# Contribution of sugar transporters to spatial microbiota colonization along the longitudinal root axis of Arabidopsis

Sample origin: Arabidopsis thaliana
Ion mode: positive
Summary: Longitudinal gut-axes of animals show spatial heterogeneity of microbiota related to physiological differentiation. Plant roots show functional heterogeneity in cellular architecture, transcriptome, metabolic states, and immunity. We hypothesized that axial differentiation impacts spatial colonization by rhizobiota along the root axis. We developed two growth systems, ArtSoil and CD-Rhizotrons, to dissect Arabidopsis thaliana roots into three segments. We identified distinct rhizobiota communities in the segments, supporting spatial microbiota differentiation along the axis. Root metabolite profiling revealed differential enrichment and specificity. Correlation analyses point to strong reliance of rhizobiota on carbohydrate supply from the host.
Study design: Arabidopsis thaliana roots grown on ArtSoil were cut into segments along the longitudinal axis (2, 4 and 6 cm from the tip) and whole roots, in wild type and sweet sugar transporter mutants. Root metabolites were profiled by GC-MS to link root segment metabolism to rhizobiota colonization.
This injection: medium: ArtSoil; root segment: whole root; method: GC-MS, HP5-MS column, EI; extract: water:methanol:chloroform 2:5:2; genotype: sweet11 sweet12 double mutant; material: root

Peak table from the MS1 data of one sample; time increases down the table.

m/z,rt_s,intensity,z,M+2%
241.0,867,1.7e3,-,-
179.0,869,5.0e3,-,-
173.0,870,1.3e4,1,-
157.0,870,9.6e3,1,13
245.1,870,3.9e3,-,-
316.1,870,8.4e3,1,13
231.0,870,2.3e3,-,-
288.1,870,1.5e3,-,-
246.1,871,2.0e3,-,-
291.1,871,1.5e3,-,-
277.1,872,6.0e3,-,-
278.1,872,2.0e3,-,-
364.1,872,4.1e3,-,-
365.1,872,1.8e3,-,-
335.1,872,3.2e3,1,20
172.0,872,2.6e3,-,-
263.1,872,2.1e3,-,-
275.1,875,1.5e4,1,-
292.1,875,1.1e4,1,18
305.1,875,9.3e3,-,-
365.1,875,4.8e3,-,-
221.0,875,3.9e3,-,-
306.1,875,3.4e3,-,-
345.1,875,2.1e3,-,-
192.0,875,1.8e3,-,-
247.1,875,1.2e4,1,11
129.0,875,9.5e3,-,-
319.1,875,7.7e3,1,20
220.1,875,5.9e3,-,-
335.1,875,5.2e3,1,11
229.1,875,4.4e3,-,-
113.0,875,2.8e3,-,-
233.0,875,2.4e3,1,-
361.1,875,2.3e3,1,24
301.1,875,2.3e3,-,-
169.0,875,2.2e3,-,-
271.0,875,2.1e3,-,-
375.1,875,1.7e3,-,-
157.0,876,1.3e4,-,-
204.1,876,1.1e4,-,-
117.0,876,1.1e4,-,-
89.0,876,4.7e3,-,-
314.1,876,4.0e3,-,-
435.2,876,4.0e3,1,17
85.0,876,3.6e3,-,-
141.0,876,3.2e3,-,-
289.1,876,2.8e3,-,-
145.0,876,2.3e3,-,-
241.0,876,2.0e3,-,-
208.0,876,1.9e3,-,-
156.0,876,1.7e3,-,-
341.1,876,1.6e3,-,-
174.0,876,1.5e4,-,-
72.1,876,1.3e4,-,-
317.1,876,1.3e4,-,-
202.1,876,1.2e4,-,-
116.0,876,1.1e4,-,-
132.0,876,1.1e4,-,-
99.0,876,1.1e4,-,-
101.0,876,1.0e4,-,-
191.1,876,9.0e3,-,-
259.1,876,8.8e3,-,-
159.0,876,7.8e3,-,-
246.1,876,7.7e3,-,-
115.0,876,7.4e3,-,-
102.0,876,7.4e3,-,-
242.1,876,7.0e3,-,-
143.0,876,6.7e3,-,-
203.0,876,6.6e3,-,-
318.1,876,6.5e3,-,-
288.1,876,6.2e3,-,-
215.1,876,6.2e3,-,-
175.0,876,6.0e3,-,-
260.1,876,5.4e3,-,-
86.0,876,5.1e3,-,-
315.1,876,5.0e3,-,-
303.1,876,4.5e3,1,-
200.0,876,4.3e3,-,-
230.1,876,4.2e3,-,-
329.1,876,4.0e3,-,-
70.0,876,3.9e3,-,-
216.1,876,3.5e3,-,-
155.0,876,3.0e3,-,-
142.0,876,2.8e3,-,-
285.0,876,2.8e3,-,-
144.0,876,2.7e3,-,-
185.0,876,2.5e3,-,-
214.0,876,2.5e3,-,-
228.0,876,2.3e3,-,-
213.0,876,2.0e3,-,-
176.0,876,1.9e3,-,-
232.0,876,1.9e3,-,-
161.0,876,1.6e3,-,-
366.1,876,1.6e3,-,-
445.1,876,1.5e3,-,-
158.0,876,7.1e3,-,-
186.1,876,5.9e3,-,-
84.0,876,4.5e3,-,-
257.0,876,4.5e3,-,-
231.0,876,4.4e3,-,-
